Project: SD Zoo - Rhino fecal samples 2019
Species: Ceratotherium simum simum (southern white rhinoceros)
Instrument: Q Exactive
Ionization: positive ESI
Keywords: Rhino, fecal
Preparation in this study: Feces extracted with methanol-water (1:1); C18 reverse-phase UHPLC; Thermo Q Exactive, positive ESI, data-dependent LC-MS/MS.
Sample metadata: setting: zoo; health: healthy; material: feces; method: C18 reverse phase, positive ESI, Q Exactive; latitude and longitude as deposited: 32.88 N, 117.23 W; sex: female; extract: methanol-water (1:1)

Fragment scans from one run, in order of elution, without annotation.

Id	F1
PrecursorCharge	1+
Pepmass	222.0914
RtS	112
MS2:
mz:119.051 ab:6
mz:145.998 ab:5
mz:222.092 ab:100

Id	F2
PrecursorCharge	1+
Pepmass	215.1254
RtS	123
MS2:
mz:77.051 ab:6
mz:84.960 ab:17
mz:120.878 ab:9
mz:157.026 ab:66
mz:158.928 ab:18
mz:162.179 ab:6
mz:169.075 ab:8
mz:176.938 ab:28
mz:204.932 ab:13
mz:215.125 ab:100

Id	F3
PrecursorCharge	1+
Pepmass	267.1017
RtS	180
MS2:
mz:107.049 ab:40
mz:119.049 ab:8
mz:145.065 ab:23
mz:179.086 ab:13
mz:207.081 ab:20
mz:210.067 ab:10
mz:221.096 ab:23
mz:225.091 ab:80
mz:249.091 ab:42
mz:267.099 ab:100

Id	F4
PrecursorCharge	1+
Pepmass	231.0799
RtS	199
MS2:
mz:87.006 ab:5
mz:95.094 ab:5
mz:185.071 ab:10
mz:218.881 ab:5
mz:231.081 ab:100

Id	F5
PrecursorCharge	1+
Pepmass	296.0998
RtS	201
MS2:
mz:221.096 ab:36
mz:222.100 ab:15
mz:225.091 ab:21
mz:249.091 ab:86
mz:250.094 ab:36
mz:253.086 ab:14
mz:267.102 ab:100
mz:268.105 ab:43
mz:277.086 ab:17
mz:296.100 ab:88

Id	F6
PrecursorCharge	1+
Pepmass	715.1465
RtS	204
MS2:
mz:280.231 ab:5
mz:309.858 ab:6
mz:321.017 ab:6
mz:339.031 ab:14
mz:341.049 ab:8
mz:357.043 ab:9
mz:367.026 ab:16
mz:385.037 ab:100
mz:386.041 ab:12
mz:403.046 ab:13

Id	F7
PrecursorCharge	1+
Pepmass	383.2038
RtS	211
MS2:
mz:50.012 ab:5
mz:68.981 ab:5
mz:69.986 ab:4
mz:365.193 ab:13
mz:383.206 ab:100

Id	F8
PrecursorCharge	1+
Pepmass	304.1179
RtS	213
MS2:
mz:164.070 ab:6
mz:229.134 ab:22
mz:230.118 ab:6
mz:230.137 ab:6
mz:257.128 ab:100
mz:258.112 ab:43
mz:258.133 ab:26
mz:285.122 ab:9
mz:286.102 ab:6
mz:304.116 ab:25

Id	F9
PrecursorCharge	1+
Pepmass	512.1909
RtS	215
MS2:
mz:290.841 ab:5
mz:309.022 ab:5
mz:395.128 ab:11
mz:398.713 ab:5
mz:413.142 ab:9
mz:423.123 ab:100
mz:424.127 ab:19
mz:441.132 ab:27
mz:442.139 ab:7
mz:459.144 ab:52

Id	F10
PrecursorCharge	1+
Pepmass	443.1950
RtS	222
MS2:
mz:142.086 ab:4
mz:160.096 ab:5
mz:241.074 ab:25
mz:259.060 ab:6
mz:259.085 ab:100
mz:260.089 ab:6
mz:277.096 ab:71
mz:278.098 ab:3
mz:302.196 ab:4
mz:443.194 ab:35

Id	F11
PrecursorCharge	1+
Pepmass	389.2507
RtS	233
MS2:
mz:95.884 ab:7
mz:126.938 ab:8
mz:238.981 ab:7
mz:389.250 ab:100

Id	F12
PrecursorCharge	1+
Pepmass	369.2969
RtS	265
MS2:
mz:72.935 ab:5
mz:91.867 ab:5
mz:123.041 ab:8
mz:173.193 ab:6
mz:209.079 ab:16
mz:240.963 ab:7
mz:369.298 ab:100

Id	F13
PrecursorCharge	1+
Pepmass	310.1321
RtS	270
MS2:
mz:213.080 ab:8
mz:231.091 ab:7
mz:239.095 ab:8
mz:251.095 ab:8
mz:257.105 ab:7
mz:269.106 ab:45
mz:287.116 ab:100
mz:288.120 ab:8
mz:305.127 ab:86
mz:306.129 ab:7

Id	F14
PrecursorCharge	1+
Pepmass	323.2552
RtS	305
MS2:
mz:64.969 ab:4
mz:81.070 ab:5
mz:95.085 ab:6
mz:111.006 ab:5
mz:235.130 ab:8
mz:265.105 ab:8
mz:323.255 ab:100

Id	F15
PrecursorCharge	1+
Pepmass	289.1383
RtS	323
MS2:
mz:65.942 ab:5
mz:69.973 ab:5
mz:90.977 ab:80
mz:145.064 ab:6
mz:157.099 ab:7
mz:202.109 ab:7
mz:220.935 ab:22
mz:247.168 ab:7
mz:289.139 ab:100

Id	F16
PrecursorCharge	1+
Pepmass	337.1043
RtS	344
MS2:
mz:64.978 ab:7
mz:90.017 ab:4
mz:91.868 ab:5
mz:104.978 ab:4
mz:120.063 ab:5
mz:183.817 ab:4
mz:245.902 ab:4
mz:334.089 ab:5
mz:337.104 ab:100

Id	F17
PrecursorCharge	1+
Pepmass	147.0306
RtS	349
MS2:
mz:97.007 ab:5
mz:122.019 ab:6
mz:123.964 ab:11
mz:124.015 ab:100
mz:142.025 ab:11
mz:147.031 ab:4

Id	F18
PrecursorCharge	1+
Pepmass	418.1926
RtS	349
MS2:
mz:56.965 ab:14
mz:170.963 ab:21
mz:188.974 ab:10
mz:295.195 ab:19
mz:299.189 ab:33
mz:313.206 ab:9
mz:317.197 ab:13
mz:377.166 ab:100
mz:395.177 ab:84
mz:413.189 ab:12

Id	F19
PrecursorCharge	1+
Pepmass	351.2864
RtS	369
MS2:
mz:88.109 ab:3
mz:123.041 ab:5
mz:145.079 ab:3
mz:179.068 ab:5
mz:237.111 ab:4
mz:253.134 ab:4
mz:293.135 ab:12
mz:351.287 ab:100

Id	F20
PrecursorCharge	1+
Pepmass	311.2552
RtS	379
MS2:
mz:83.086 ab:5
mz:95.086 ab:5
mz:123.041 ab:26
mz:179.068 ab:8
mz:181.084 ab:15
mz:237.110 ab:21
mz:253.139 ab:7
mz:311.256 ab:100

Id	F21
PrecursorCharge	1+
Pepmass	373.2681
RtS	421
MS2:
mz:51.916 ab:5
mz:237.260 ab:6
mz:283.262 ab:32
mz:373.269 ab:100

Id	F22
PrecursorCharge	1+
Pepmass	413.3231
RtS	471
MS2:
mz:93.070 ab:6
mz:94.091 ab:6
mz:102.997 ab:5
mz:123.042 ab:13
mz:209.078 ab:12
mz:224.160 ab:6
mz:359.154 ab:6
mz:387.190 ab:6
mz:413.323 ab:100

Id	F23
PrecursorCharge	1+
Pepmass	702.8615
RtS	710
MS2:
mz:90.977 ab:50
mz:158.964 ab:59
mz:226.951 ab:100
mz:294.940 ab:5
mz:362.927 ab:12
mz:536.210 ab:2

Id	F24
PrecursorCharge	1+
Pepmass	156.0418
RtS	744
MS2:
mz:72.937 ab:74
mz:74.097 ab:15
mz:90.948 ab:26
mz:113.963 ab:81
mz:114.964 ab:14
mz:115.964 ab:23
mz:130.063 ab:9
mz:131.974 ab:42
mz:132.976 ab:10
mz:156.042 ab:100
